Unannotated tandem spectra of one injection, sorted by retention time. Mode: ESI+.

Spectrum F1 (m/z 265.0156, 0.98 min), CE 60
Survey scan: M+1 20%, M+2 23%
68.9830, 38
84.9603, 29
86.9934, 47
105.0036, 72
116.9888, 105
134.9990, 943
135.9998, 35
136.9966, 29
144.9831, 67
153.0096, 501
154.0099, 31
155.0072, 26
162.9938, 889
163.9949, 42
164.9909, 63
172.9777, 28
181.0040, 12
182.9614, 10
190.9887, 437
191.9896, 14
192.9864, 44
200.9729, 84
218.9837, 999
219.9854, 51
237.0131, 26
241.9990, 27

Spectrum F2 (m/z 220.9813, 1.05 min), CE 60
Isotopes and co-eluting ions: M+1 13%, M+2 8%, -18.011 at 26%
54.0770, 10
68.9829, 22
70.9806, 16
83.0836, 11
86.9932, 17
88.9909, 25
105.0036, 27
107.0015, 22
118.9862, 169
134.9989, 78
136.0001, 46
136.9965, 999
139.0016, 13
142.8592, 11
146.9807, 61
153.0103, 21
154.0101, 16
155.0072, 462
162.9936, 47
163.9946, 28
164.9914, 876
174.9758, 29
183.0017, 13
192.9865, 410
202.9712, 80
220.9816, 941

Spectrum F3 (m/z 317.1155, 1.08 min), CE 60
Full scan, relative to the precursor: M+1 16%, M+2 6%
56.9657, 999
63.0729, 404
84.0814, 690
153.0090, 473
220.9806, 589
254.2213, 469

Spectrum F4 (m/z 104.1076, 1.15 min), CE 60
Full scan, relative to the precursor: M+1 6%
58.0660, 71
59.0738, 23
60.0817, 454
68.9830, 26
86.9934, 56
104.1075, 999

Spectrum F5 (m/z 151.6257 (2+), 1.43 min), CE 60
56.0504, 20
57.0345, 14
58.0661, 999
59.0739, 563
60.0773, 19
60.0817, 69
67.0550, 25
72.0816, 30
74.0608, 68
84.0815, 117
114.1282, 67
128.6231, 25
151.6257, 214

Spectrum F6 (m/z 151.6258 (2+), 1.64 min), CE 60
53.0395, 21
55.9352, 32
56.9431, 212
57.0344, 20
58.0661, 999
59.0739, 635
60.0816, 75
65.0395, 26
67.0550, 72
72.0817, 29
72.9380, 313
74.0607, 82
79.0550, 30
81.0342, 21
81.0454, 26
84.0815, 114
86.9931, 21
90.9484, 252
91.9044, 26
92.3055, 22
92.9006, 502
95.0497, 40
104.9640, 118
105.0039, 76
108.9586, 35
109.0526, 42
109.0653, 23
110.9115, 74
114.1282, 71
118.0353, 20
122.9743, 114
124.0875, 70
133.9278, 34
134.0609, 23
151.6258, 259
169.9476, 20

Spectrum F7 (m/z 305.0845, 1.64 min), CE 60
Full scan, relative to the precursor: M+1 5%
51.9410, 65
55.0185, 67
55.9354, 112
66.0618, 59
70.0660, 137
72.9379, 129
83.0495, 86
84.0815, 152
90.9480, 82
180.8888, 134
208.8841, 88
221.8329, 69
305.0846, 999

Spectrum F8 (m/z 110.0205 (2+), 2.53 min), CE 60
55.9353, 26
66.4915, 10
72.9379, 175
74.9983, 14
75.4967, 20
77.9995, 39
83.0499, 12
83.0611, 12
86.5059, 20
87.0047, 999
87.5062, 57
88.0048, 106
90.9483, 99
93.0453, 11
96.0099, 176
97.0101, 110
98.5126, 61
99.5129, 10
112.9673, 18
113.9640, 723
114.9667, 20
115.9643, 77
116.9722, 26
117.9597, 12
131.9744, 340
133.9747, 30
154.9903, 17

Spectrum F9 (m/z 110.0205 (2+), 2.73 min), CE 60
55.9353, 25
72.9379, 230
77.9994, 42
84.5019, 15
86.5061, 17
87.0047, 999
87.5065, 52
88.0050, 21
90.9482, 117
96.0099, 247
96.5113, 19
97.0102, 36
98.5126, 61
113.9640, 821
114.9654, 23
115.9647, 25
131.9744, 312

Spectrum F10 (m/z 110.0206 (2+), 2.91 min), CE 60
55.9353, 33
72.9379, 219
75.4969, 22
77.9992, 32
86.5063, 16
87.0047, 999
87.5057, 36
88.0047, 31
90.9483, 131
96.0099, 242
97.0101, 37
98.5127, 63
99.9486, 15
113.9641, 731
114.9660, 24
115.9641, 32
131.9744, 306

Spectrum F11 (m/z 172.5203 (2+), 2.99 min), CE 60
55.9353, 329
56.0504, 35
65.0393, 202
68.9430, 259
70.0660, 61
71.9301, 999
72.9379, 860
89.9405, 549
90.9038, 234
90.9483, 262
91.0548, 42
92.0500, 386
107.9510, 620
109.9692, 200
110.0603, 44
113.9641, 369
116.0497, 159
125.9612, 486
127.9797, 56
128.9509, 59
130.9667, 431
131.0854, 48
131.9748, 211
133.0525, 111
138.0096, 35
146.9620, 39
147.0146, 49
148.0394, 649
148.9772, 984
149.0432, 47
149.9401, 47
156.1387, 47
161.0124, 106
161.0470, 136
161.5137, 34
162.0552, 258

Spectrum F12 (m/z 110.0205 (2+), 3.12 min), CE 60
55.9352, 23
66.4916, 11
72.9379, 209
75.4968, 23
77.9995, 29
87.0047, 999
87.5062, 55
88.0050, 31
90.9483, 91
96.0099, 229
96.5115, 13
97.0101, 40
98.5126, 54
113.9641, 803
114.9661, 12
131.9744, 311
154.9903, 10

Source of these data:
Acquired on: Thermo Q Exactive Orbitrap
Run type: pooled QC
Sample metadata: duration: 2 weeks; chromatography: Reversed phase; ACQUITY UPLC HSS T3 (100 x 2.1mm, 1.8um); material: Feces
Data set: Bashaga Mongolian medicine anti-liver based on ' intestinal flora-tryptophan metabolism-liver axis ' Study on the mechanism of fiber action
